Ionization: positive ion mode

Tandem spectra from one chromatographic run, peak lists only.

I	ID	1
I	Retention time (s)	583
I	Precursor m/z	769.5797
m/e,intensity
117.0907,16
228.1977,16
230.0291,17
232.1470,17
283.2618,15
485.2883,16
560.0916,24
604.1663,15
698.4340,14
706.1172,15
765.8376,17
767.4983,14
767.5753,22
769.5804,999
END

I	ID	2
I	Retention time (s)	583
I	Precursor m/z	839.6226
m/e,intensity
160.1434,87
227.1856,97
295.1235,71
319.1606,71
453.2487,94
454.9806,97
465.4042,87
471.3402,113
496.4275,74
558.3691,87
694.3184,97
756.0165,74
837.0446,97
839.6263,999
END

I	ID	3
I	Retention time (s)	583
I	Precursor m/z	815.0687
m/e,intensity
313.3004,98
503.8455,82
636.5686,88
645.9440,111
648.4662,88
700.1871,131
702.1562,98
767.9856,92
773.0363,85
787.0490,95
795.0320,118
811.6105,151
812.5834,118
815.0784,999
END

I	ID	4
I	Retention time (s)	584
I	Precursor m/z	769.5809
m/e,intensity
159.1245,12
189.9554,10
381.1907,12
433.2355,10
513.3412,10
599.4594,13
678.4833,11
765.5212,35
766.1619,10
766.6253,17
767.4942,30
767.6043,25
768.0659,19
769.5804,999
END

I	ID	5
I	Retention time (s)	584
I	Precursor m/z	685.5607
m/e,intensity
101.0731,29
224.8655,28
292.8785,30
313.1353,29
317.2125,27
399.3072,32
441.3763,28
494.8715,33
616.4645,27
660.2200,29
683.3332,32
683.5435,317
684.0474,36
685.5599,999
END

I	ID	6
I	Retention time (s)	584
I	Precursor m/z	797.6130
m/e,intensity
282.2798,78
292.8676,95
441.0815,68
541.2606,70
563.4454,70
627.2911,106
763.3062,63
794.1934,161
794.5333,110
794.6272,63
794.8597,119
795.5901,601
795.6817,89
797.6074,999
END

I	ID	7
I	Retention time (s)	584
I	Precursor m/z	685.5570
m/e,intensity
104.9915,29
125.0744,32
197.1103,42
205.1219,27
209.0750,31
285.8615,34
299.0735,41
356.8264,32
491.4534,27
637.0687,31
682.2964,28
682.4637,84
683.5430,471
685.5602,999
END

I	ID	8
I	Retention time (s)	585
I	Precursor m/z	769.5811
m/e,intensity
212.0902,55
233.0098,49
335.1810,46
351.7226,55
410.3656,49
473.2807,57
546.4314,44
549.6135,47
635.9266,51
729.9800,55
765.2381,70
765.8510,73
767.6006,232
769.5807,999
END

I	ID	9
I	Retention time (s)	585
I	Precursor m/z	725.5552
m/e,intensity
79.0714,50
182.1260,45
197.0825,51
227.2021,44
233.1757,53
305.8649,53
327.1535,45
470.2560,47
722.4752,82
723.2831,50
723.4739,45
723.5694,104
723.6990,56
725.5515,999
END

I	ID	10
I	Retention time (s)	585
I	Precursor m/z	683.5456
m/e,intensity
87.0441,44
108.0814,38
117.0884,61
165.0556,36
204.1611,47
214.1314,32
233.1726,32
401.1875,39
441.3170,39
487.3220,54
495.3289,37
681.5525,87
681.5958,42
683.5412,999
END

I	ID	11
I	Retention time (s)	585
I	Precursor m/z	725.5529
m/e,intensity
101.1029,26
123.0837,31
228.1988,25
517.6917,28
561.4481,54
683.8831,28
685.4336,71
686.4391,28
701.8180,25
722.1157,34
722.9893,28
723.2853,39
723.5844,63
725.5532,999
END

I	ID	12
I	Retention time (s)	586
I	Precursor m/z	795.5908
m/e,intensity
157.1093,32
175.1338,30
239.1336,34
240.1302,29
279.1695,40
282.2522,32
336.1595,31
355.2524,30
488.3200,34
492.3261,35
551.3776,38
556.4404,49
737.1745,40
795.5958,999
END

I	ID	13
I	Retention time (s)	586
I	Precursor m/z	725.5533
m/e,intensity
222.8441,10
230.1583,10
416.2735,10
469.3151,11
497.3441,13
551.7079,13
561.4557,25
637.9989,11
722.5044,12
723.0928,11
723.2884,20
723.5000,22
723.5837,25
725.5533,999
END

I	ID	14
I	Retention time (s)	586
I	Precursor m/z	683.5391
m/e,intensity
108.0777,66
255.1575,50
267.1717,59
267.8416,63
392.2968,52
406.0283,66
409.2689,56
513.3406,52
517.2530,56
521.3547,50
583.9157,52
681.5233,195
681.5834,71
683.5440,999
END

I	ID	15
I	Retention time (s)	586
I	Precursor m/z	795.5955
m/e,intensity
117.0877,60
118.0885,40
118.9550,37
311.3188,36
353.1523,64
439.2655,36
608.4230,43
760.8279,47
792.9899,44
793.1738,36
793.5080,51
793.6271,66
794.0884,34
795.5977,999
END

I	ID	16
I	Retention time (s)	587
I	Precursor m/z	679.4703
m/e,intensity
87.0438,428
117.0899,830
151.1442,415
175.1291,714
247.8316,402
349.0573,389
409.2639,635
427.3144,454
456.8234,454
496.3279,415
583.3953,467
661.4672,480
677.4567,999
677.4975,649
END

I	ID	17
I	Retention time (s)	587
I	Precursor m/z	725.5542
m/e,intensity
95.0853,9
335.0072,11
433.5322,10
497.3573,9
523.3629,10
561.4413,17
562.4562,9
607.4037,9
685.4319,25
722.4732,13
722.7352,9
723.4787,11
723.5490,17
725.5540,999
END

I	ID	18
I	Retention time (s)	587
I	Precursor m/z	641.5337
m/e,intensity
95.0838,46
216.0486,30
233.1147,31
248.2344,46
302.2050,34
309.1541,38
391.2906,52
595.5447,33
638.4403,63
638.5486,34
638.9457,36
639.4029,35
639.5141,415
641.5306,999
END

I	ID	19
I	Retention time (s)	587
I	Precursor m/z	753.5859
m/e,intensity
116.0836,42
385.7033,44
430.3793,35
434.2446,40
509.8340,34
587.4638,63
591.3834,35
597.3578,35
750.1738,162
750.5114,158
750.8434,90
751.1719,129
751.5659,436
753.5862,999
END

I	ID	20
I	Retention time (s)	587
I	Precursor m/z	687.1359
m/e,intensity
215.1463,99
217.1105,117
244.0521,78
244.1654,71
255.1237,91
325.2222,80
403.2552,80
409.7684,69
683.5434,341
684.5353,276
685.4253,151
685.5022,173
685.5614,999
687.1398,306
END

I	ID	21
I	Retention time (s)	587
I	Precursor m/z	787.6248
m/e,intensity
167.1731,49
314.1809,45
323.2132,54
337.2152,58
390.2847,51
562.4644,51
583.3273,47
588.4067,54
706.9796,51
732.5526,49
764.5649,74
785.1962,47
785.6108,245
787.6251,999
END

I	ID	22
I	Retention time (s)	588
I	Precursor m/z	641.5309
m/e,intensity
80.9466,38
145.0499,19
203.0354,22
413.4839,21
517.2760,18
529.0748,19
586.4505,28
605.8806,16
637.9121,23
638.3561,50
638.4512,62
639.4543,55
639.5161,342
641.5321,999
END

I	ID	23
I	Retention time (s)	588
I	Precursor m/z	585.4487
m/e,intensity
80.9534,41
85.1032,51
135.1150,41
137.0511,39
167.1311,39
251.1379,43
272.9497,47
279.1318,43
439.1976,39
558.0137,153
582.4849,60
583.3636,77
583.4933,930
585.4517,999
END

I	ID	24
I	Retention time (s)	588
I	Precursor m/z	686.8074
m/e,intensity
99.0786,95
124.0889,95
170.9480,103
209.1081,89
217.1049,141
232.1206,97
624.2704,108
682.9583,100
683.4962,162
683.5427,255
683.5891,100
684.5496,338
685.0591,114
686.7990,999
END

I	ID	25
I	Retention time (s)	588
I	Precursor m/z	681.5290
m/e,intensity
322.2026,91
325.3681,88
351.2427,91
373.7523,91
380.2575,85
389.2469,239
390.2595,83
447.2892,111
505.3271,85
549.8524,94
560.0170,91
679.5562,165
679.5981,102
681.5293,999
END

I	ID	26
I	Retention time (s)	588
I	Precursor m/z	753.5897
m/e,intensity
185.1203,68
364.1616,54
383.2563,47
448.2878,54
585.4070,62
585.4473,118
587.4665,102
750.1698,279
750.5077,192
750.8442,248
751.1795,146
751.5656,847
751.8639,65
753.5873,999
END

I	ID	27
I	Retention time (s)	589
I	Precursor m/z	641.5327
m/e,intensity
181.0782,9
242.2294,10
493.0309,9
585.4501,17
638.3246,10
638.4628,20
638.5333,10
638.7048,9
638.9548,17
639.2969,11
639.3981,8
639.5213,168
639.9752,13
641.5316,999
END

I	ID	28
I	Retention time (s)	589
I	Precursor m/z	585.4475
m/e,intensity
123.0430,33
141.0484,28
173.0671,27
174.0692,32
197.0806,33
245.9438,39
296.1735,36
378.1742,34
514.7823,31
529.3885,40
558.0193,68
583.2255,35
583.4946,191
585.4489,999
END

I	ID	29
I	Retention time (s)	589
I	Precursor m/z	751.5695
m/e,intensity
124.9467,26
287.1459,24
353.2663,32
364.1703,26
443.2476,28
446.7887,26
491.3210,27
585.4560,34
586.4622,64
677.1229,27
748.5138,26
748.5889,39
749.5497,27
751.5674,999
END

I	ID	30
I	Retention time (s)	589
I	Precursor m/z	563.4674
m/e,intensity
141.1644,168
191.1036,171
209.1167,644
237.1129,811
238.1168,144
282.2776,107
293.1783,302
294.1792,211
310.2998,144
507.4047,614
560.5220,131
561.3949,174
561.4503,436
563.4662,999
END

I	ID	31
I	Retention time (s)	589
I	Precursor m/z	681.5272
m/e,intensity
117.0905,34
206.1410,32
233.1703,38
248.1643,82
279.1129,31
331.2211,37
380.2559,45
409.2661,31
447.2978,47
467.3128,50
496.3275,66
582.3904,33
679.5524,37
681.5287,999
END

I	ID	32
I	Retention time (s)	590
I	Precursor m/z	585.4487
m/e,intensity
101.0751,25
123.0428,25
213.1065,26
240.9412,34
275.1594,41
283.1335,26
283.1553,26
329.9600,32
340.2885,25
415.2001,31
558.0177,161
559.0383,27
583.4905,235
585.4490,999
END

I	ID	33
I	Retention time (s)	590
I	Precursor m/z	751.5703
m/e,intensity
249.1339,28
267.1473,30
337.2733,42
399.1451,30
413.2224,29
585.4506,39
586.4584,39
587.4652,61
708.9566,31
712.2426,29
749.5683,39
749.6174,36
750.0500,42
751.5719,999
END

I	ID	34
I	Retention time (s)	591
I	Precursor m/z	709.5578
m/e,intensity
117.0983,37
135.9750,41
185.1136,42
225.1190,34
271.3303,38
403.2488,34
505.3365,37
553.4542,33
646.5622,34
706.1525,38
707.0676,41
707.5426,467
707.9602,51
709.5576,999
END

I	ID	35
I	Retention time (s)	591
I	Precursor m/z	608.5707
m/e,intensity
190.9011,96
201.1673,117
277.1799,86
282.2785,999
283.2793,192
299.2851,89
323.2562,86
352.3265,179
403.7891,93
568.4745,93
580.5872,354
581.5709,106
591.5870,155
608.5769,285
END

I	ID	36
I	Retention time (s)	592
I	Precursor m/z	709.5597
m/e,intensity
177.1103,31
269.1544,33
275.1330,28
446.2779,31
576.3969,25
705.5085,27
705.6066,34
705.8381,38
706.4954,80
706.6080,26
706.8020,36
707.5443,483
707.7153,28
709.5593,999
END

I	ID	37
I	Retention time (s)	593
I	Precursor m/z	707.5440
m/e,intensity
119.0781,27
128.9472,24
132.9808,23
147.1047,31
159.1174,28
203.0559,46
505.3370,29
562.8295,24
605.3999,29
684.6424,37
704.5100,29
705.6124,28
705.8248,39
707.5408,999
END

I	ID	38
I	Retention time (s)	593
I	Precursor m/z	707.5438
m/e,intensity
190.1321,20
297.0907,20
309.2022,19
356.2186,23
426.1554,19
429.0386,27
643.5377,21
664.4515,27
672.1790,21
705.4739,49
705.5197,31
705.7915,21
706.0015,30
707.5409,999
END

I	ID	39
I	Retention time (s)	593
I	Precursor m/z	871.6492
m/e,intensity
180.9758,34
375.3091,44
457.7470,37
588.4610,33
760.9608,34
785.0363,39
866.9490,42
867.6094,61
868.6615,39
869.1160,54
869.3459,57
869.3824,35
869.6353,904
871.6432,999
END

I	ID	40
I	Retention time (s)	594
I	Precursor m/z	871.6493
m/e,intensity
140.0966,20
181.0886,32
186.1235,23
204.1431,21
397.1901,23
534.6611,20
639.5236,22
689.0269,28
725.5154,23
785.0429,28
792.9739,21
867.8497,26
869.6348,393
871.6431,999
END

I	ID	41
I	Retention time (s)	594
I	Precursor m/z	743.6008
m/e,intensity
119.0862,20
121.1054,22
225.1210,25
285.8172,24
298.1453,19
298.2706,25
416.1918,21
546.0212,20
547.3582,19
575.4634,19
587.4623,26
740.5089,25
741.5875,68
743.5971,999
END

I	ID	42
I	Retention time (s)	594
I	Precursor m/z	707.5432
m/e,intensity
229.0425,67
285.1443,61
315.1639,50
365.1738,52
391.1729,59
438.3023,100
463.1017,54
533.5323,48
562.4272,52
639.4841,78
705.4368,61
705.5114,76
705.7988,78
707.5423,999
END

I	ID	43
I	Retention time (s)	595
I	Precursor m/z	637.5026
m/e,intensity
141.1596,12
175.1299,24
215.1184,13
253.2920,21
311.3301,36
331.2070,19
369.3738,36
370.3808,12
590.9498,13
619.5487,91
620.5481,25
635.4117,14
635.5273,13
637.5031,999
END

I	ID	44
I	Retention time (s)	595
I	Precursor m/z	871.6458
m/e,intensity
123.0894,28
327.2294,35
407.2048,26
543.3223,20
589.6935,27
707.5112,21
784.5283,28
785.0497,45
814.5553,27
814.9001,22
868.6415,28
869.6262,312
870.1125,23
871.6492,999
END

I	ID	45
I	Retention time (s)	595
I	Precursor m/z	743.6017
m/e,intensity
173.0713,31
280.1946,29
378.9914,24
457.2938,25
575.4634,38
601.4390,31
609.4197,28
641.0776,26
740.5037,64
740.6205,37
741.3939,32
741.5797,193
741.6348,36
743.6014,999
END

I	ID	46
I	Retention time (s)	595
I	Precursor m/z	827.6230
m/e,intensity
231.1971,30
259.0035,35
274.1634,36
283.2636,39
325.1599,35
358.9162,40
572.2628,30
658.3309,43
661.1164,32
770.1983,53
825.4332,39
825.6166,227
825.6663,54
827.6246,999
END

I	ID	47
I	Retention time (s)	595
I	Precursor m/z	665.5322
m/e,intensity
135.1188,38
186.1036,48
215.0841,54
215.1678,55
241.0506,54
269.0583,44
311.2884,36
429.0876,39
439.2092,36
493.0049,41
663.1121,39
663.5259,235
663.6875,38
665.5299,999
END

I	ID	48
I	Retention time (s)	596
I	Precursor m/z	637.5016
m/e,intensity
113.1291,9
117.0958,10
175.1339,16
251.1752,11
253.2854,11
311.3326,21
312.3348,12
369.3759,26
427.4099,9
619.5522,77
620.5559,26
635.4446,15
635.5215,11
637.5016,999
END

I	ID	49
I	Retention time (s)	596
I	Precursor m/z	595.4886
m/e,intensity
193.8762,29
207.1027,24
217.1112,24
230.0918,26
263.1152,28
309.2763,24
310.3265,25
311.3208,24
321.2638,22
323.1424,23
333.2084,37
478.2579,27
592.5643,27
595.4927,999
END

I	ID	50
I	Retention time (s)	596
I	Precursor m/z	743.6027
m/e,intensity
109.0654,20
309.1637,21
347.2421,21
405.3046,27
430.2739,24
575.1167,18
575.4498,54
576.4579,20
739.5737,25
740.5577,19
741.0107,23
741.5821,176
741.6332,74
743.5989,999
END

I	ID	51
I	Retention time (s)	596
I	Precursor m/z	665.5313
m/e,intensity
97.0639,21
253.2824,17
311.2905,27
344.1412,18
363.2504,20
365.2053,18
415.0432,24
475.3961,19
555.3733,17
662.5602,20
662.7720,21
663.0007,21
663.5155,311
665.5331,999
END

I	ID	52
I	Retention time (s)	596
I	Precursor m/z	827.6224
m/e,intensity
167.0780,22
215.1402,28
287.1844,27
390.2486,23
454.2893,22
518.3209,19
543.3527,27
546.0241,20
628.4951,19
630.3796,25
809.0125,21
825.6095,180
825.6849,25
827.6195,999
END

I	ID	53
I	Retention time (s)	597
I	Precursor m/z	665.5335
m/e,intensity
135.0058,32
137.1073,25
314.1692,28
346.1484,21
609.3950,20
662.9700,22
663.3513,27
663.4354,57
663.5158,672
663.6034,29
665.5331,999
END

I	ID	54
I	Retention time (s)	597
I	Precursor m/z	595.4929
m/e,intensity
115.9633,39
123.0414,56
208.8932,43
224.1303,40
265.2334,57
267.1419,39
299.1541,59
310.3127,68
427.9455,51
482.2646,59
485.0221,46
593.4531,94
593.5643,43
595.4909,999
END

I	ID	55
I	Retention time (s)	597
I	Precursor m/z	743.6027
m/e,intensity
138.0532,22
166.1284,23
189.1632,20
383.3030,30
575.4731,59
576.4722,24
577.4527,27
720.8234,24
740.5193,38
740.5892,80
741.0394,49
741.5124,63
741.5848,286
743.6035,999
END

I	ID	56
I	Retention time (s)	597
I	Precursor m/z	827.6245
m/e,intensity
214.1545,13
255.2480,16
310.8106,12
312.2945,13
401.0186,14
432.7926,11
593.5440,12
663.5573,12
798.8768,12
823.4171,13
825.6079,256
825.7352,13
825.7789,13
827.6213,999
END

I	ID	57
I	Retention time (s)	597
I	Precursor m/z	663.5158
m/e,intensity
197.0789,14
282.2781,13
311.3017,20
368.3311,25
369.3731,14
399.3486,14
418.3307,21
551.3173,17
653.6437,15
661.4341,16
661.4775,31
661.5431,27
661.5862,19
663.5161,999
END

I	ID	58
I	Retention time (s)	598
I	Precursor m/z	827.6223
m/e,intensity
625.4326,15
656.0079,17
704.6605,17
818.2359,20
825.6036,507
827.6208,999
END

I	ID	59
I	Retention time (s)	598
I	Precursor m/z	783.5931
m/e,intensity
109.0996,29
115.0767,33
189.9712,25
228.2046,24
290.2056,28
311.2909,32
434.2488,25
495.3458,30
589.3690,27
622.4562,31
641.3500,28
734.9661,30
782.0624,25
783.5975,999
END

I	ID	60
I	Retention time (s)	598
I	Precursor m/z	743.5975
m/e,intensity
132.0165,27
309.1604,24
383.3131,29
428.2658,22
575.4574,43
577.4424,47
578.4205,23
739.5662,46
740.5117,84
740.5787,74
741.0112,46
741.5816,242
741.7496,24
743.5989,999
END

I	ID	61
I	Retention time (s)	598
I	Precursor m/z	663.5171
m/e,intensity
130.0976,61
135.0049,39
263.1609,33
304.2319,31
332.1897,33
411.3390,37
419.3497,33
437.2856,41
494.1826,31
495.2614,43
577.4605,37
661.4496,32
661.5359,40
663.5204,999
END

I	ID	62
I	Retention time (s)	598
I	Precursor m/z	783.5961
m/e,intensity
85.0623,24
135.0069,27
204.1556,28
309.2791,25
456.2046,25
523.1724,39
549.4542,26
619.5361,25
702.8543,25
754.8532,37
779.4905,32
781.5259,27
781.6017,97
783.5909,999
END

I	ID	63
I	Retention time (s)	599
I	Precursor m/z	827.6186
m/e,intensity
156.7998,17
157.1986,17
191.1779,15
262.9937,15
283.2675,17
303.2076,18
323.1354,21
521.9474,16
661.4453,15
696.4987,17
824.1494,15
825.5358,18
825.6078,300
827.6218,999
END

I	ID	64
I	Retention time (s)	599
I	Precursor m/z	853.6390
m/e,intensity
217.0941,31
283.2624,44
336.9703,45
429.7842,49
531.0352,36
684.0322,30
720.8104,30
774.0348,30
787.7816,30
790.0917,37
793.0583,36
815.7913,44
851.6018,33
853.6362,999
END

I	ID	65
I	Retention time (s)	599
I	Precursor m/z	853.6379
m/e,intensity
149.0445,26
269.1096,24
330.9943,31
418.1504,28
439.1993,30
521.3437,24
571.3618,31
784.5403,26
798.8708,30
850.5747,32
851.0834,41
851.6503,36
852.1042,30
853.6405,999
END

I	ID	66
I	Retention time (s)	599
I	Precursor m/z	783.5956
m/e,intensity
99.0857,24
101.0950,22
179.0708,28
215.0887,20
224.1749,18
370.8006,22
576.4739,23
749.4460,25
779.5949,23
780.6141,23
781.5090,25
781.5821,76
781.6306,33
783.5982,999
END

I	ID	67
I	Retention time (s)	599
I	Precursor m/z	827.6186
m/e,intensity
89.0577,21
232.0245,19
255.2645,20
265.2854,22
335.2386,22
358.3445,22
641.7769,22
739.5347,22
769.5129,32
770.5186,21
785.9537,23
825.5116,22
825.6028,136
827.6241,999
END

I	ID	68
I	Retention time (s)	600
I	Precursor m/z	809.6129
m/e,intensity
101.0733,58
132.9886,55
153.0966,53
213.0943,61
234.1789,44
240.9282,40
268.1581,36
312.2776,43
389.2525,43
659.3225,38
686.4340,44
687.1193,46
807.6564,44
809.6147,999
END

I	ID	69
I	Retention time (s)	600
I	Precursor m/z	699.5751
m/e,intensity
147.1185,30
177.1235,35
351.2282,35
380.2417,55
380.7555,52
389.2542,39
632.4373,37
679.5564,34
696.4993,116
696.5501,40
696.9945,104
697.5648,538
697.9969,35
699.5737,999
END

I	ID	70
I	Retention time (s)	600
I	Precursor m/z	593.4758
m/e,intensity
85.0682,41
184.0732,27
186.0579,27
265.1021,30
313.1007,35
405.1391,32
427.1436,28
539.1608,34
551.3580,28
557.0194,35
565.0190,29
591.4116,52
591.5046,28
593.4796,999
END

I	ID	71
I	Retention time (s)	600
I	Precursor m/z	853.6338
m/e,intensity
154.9625,35
186.1253,50
238.0441,42
413.2736,46
416.3979,34
526.6790,34
572.3826,40
706.1507,35
799.5446,42
849.7711,35
850.6050,62
850.6930,49
851.6199,37
853.6345,999
END

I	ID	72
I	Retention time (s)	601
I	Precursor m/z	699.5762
m/e,intensity
193.0237,15
244.1634,18
273.1868,15
286.8635,22
306.2072,15
323.7104,15
380.2435,18
583.9028,15
678.4120,17
696.4904,58
696.9976,58
697.5582,413
697.6246,34
699.5758,999
END

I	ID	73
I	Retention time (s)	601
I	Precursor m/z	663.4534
m/e,intensity
113.0696,74
327.0752,239
368.3246,91
383.1378,253
439.2050,274
440.2083,99
495.2677,486
496.2688,167
551.3297,315
552.3290,121
607.3884,140
661.4351,129
661.5507,69
663.4581,999
END

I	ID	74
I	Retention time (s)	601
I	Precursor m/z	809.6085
m/e,intensity
153.1053,31
192.9638,36
205.0613,34
206.1363,42
228.0213,35
381.2383,36
592.2247,40
685.4321,33
729.3117,45
767.3834,50
768.9221,40
805.6210,42
807.0599,68
809.6154,999
END

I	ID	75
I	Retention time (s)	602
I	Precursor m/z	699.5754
m/e,intensity
99.0720,11
123.0453,9
126.0274,9
244.1833,9
487.8246,12
608.5574,9
689.9255,11
696.4741,41
696.5751,11
696.9908,41
697.4907,27
697.5602,143
697.9970,35
699.5748,999
END

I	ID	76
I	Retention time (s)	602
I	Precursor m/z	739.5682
m/e,intensity
174.0736,41
177.1705,41
281.0051,36
353.1242,34
395.2078,36
459.2653,36
485.3439,56
575.4653,58
685.4362,70
700.2416,53
736.5758,42
737.5162,50
737.5712,46
739.5714,999
END

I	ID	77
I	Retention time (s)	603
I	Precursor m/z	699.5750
m/e,intensity
186.1234,13
438.2819,5
443.3530,5
496.3323,12
524.8401,7
621.4223,5
696.4883,51
696.5584,9
696.9931,40
697.3443,6
697.4923,12
697.5575,102
697.6371,6
699.5758,999
END

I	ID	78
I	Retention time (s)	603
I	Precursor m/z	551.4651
m/e,intensity
95.0099,37
137.0548,31
189.0133,40
211.1097,35
232.1433,33
298.3381,37
314.2936,35
393.1155,38
456.2240,35
468.9760,38
549.2689,60
549.3766,41
549.4502,33
551.4658,999
END

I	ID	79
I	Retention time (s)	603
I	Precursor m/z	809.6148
m/e,intensity
117.0923,29
149.0824,30
151.0943,37
579.8700,36
604.5377,32
642.1179,29
664.3118,35
664.4228,28
675.5016,34
767.3768,30
805.5950,39
805.7761,32
806.5305,32
809.6117,999
END

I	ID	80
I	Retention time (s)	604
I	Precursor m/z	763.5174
m/e,intensity
101.0709,999
102.0747,63
107.0014,33
217.1009,34
511.3282,48
551.3311,51
663.4559,39
706.1604,35
END

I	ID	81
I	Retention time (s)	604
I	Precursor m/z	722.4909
m/e,intensity
327.0779,56
383.1400,47
439.2053,118
495.2697,139
496.2649,39
551.3317,89
552.3342,75
607.3886,96
608.3948,39
663.4545,394
664.4572,149
685.4368,999
686.4421,265
720.8311,34
END

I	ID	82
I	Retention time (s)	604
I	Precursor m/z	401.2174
m/e,intensity
147.1192,90
168.9825,81
215.0461,122
224.0143,81
272.1131,70
278.0718,129
280.0850,74
352.6780,550
353.1830,235
354.1806,160
354.6823,117
360.1875,110
380.6962,77
399.3125,999
END

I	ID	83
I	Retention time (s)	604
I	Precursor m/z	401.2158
m/e,intensity
115.9647,111
117.9590,217
352.6785,690
353.1790,512
353.6761,328
354.1761,228
358.9986,109
367.9975,149
368.9933,111
378.0035,462
380.7019,116
389.7103,307
390.7050,141
399.3072,999
END

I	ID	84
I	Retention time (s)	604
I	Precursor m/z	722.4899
m/e,intensity
383.1384,106
439.2041,86
440.2047,35
495.2639,154
496.2644,47
551.3269,129
552.3317,61
607.3929,124
608.3972,35
663.4544,222
664.4573,138
685.4349,999
686.4403,298
719.0060,37
END

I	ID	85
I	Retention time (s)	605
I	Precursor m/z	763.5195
m/e,intensity
98.0713,68
101.0707,999
103.0816,34
351.2438,39
364.2552,34
432.2964,36
505.8535,44
700.5624,40
706.1429,39
707.5140,47
757.8520,34
760.5939,40
761.5494,34
763.5233,69
END

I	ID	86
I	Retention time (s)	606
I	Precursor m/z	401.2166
m/e,intensity
115.9629,82
128.9352,52
147.1223,69
187.0232,58
352.6800,226
353.1774,107
353.6761,155
354.1865,60
354.2257,62
360.1943,82
374.1845,56
377.9974,90
399.3093,999
401.2141,97
END

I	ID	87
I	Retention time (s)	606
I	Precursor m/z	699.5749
m/e,intensity
696.9936,7
699.5751,999
END

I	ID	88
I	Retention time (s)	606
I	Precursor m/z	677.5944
m/e,intensity
85.1024,286
117.0919,490
169.1966,275
175.1310,242
253.2906,659
311.3288,972
369.3749,999
370.3705,417
663.4460,210
664.4615,259
674.4769,672
674.9802,357
675.4828,373
677.5915,354
END

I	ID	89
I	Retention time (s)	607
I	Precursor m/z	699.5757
m/e,intensity
699.5753,999
END

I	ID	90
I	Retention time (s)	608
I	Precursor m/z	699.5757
m/e,intensity
699.5751,999
END

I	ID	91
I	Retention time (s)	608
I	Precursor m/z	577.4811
m/e,intensity
99.0789,22
123.0453,23
195.0322,36
282.2771,115
294.1615,24
325.3222,41
326.2823,21
331.1799,21
343.3312,40
516.2564,23
563.5502,40
572.9551,23
575.4050,33
577.4801,999
END
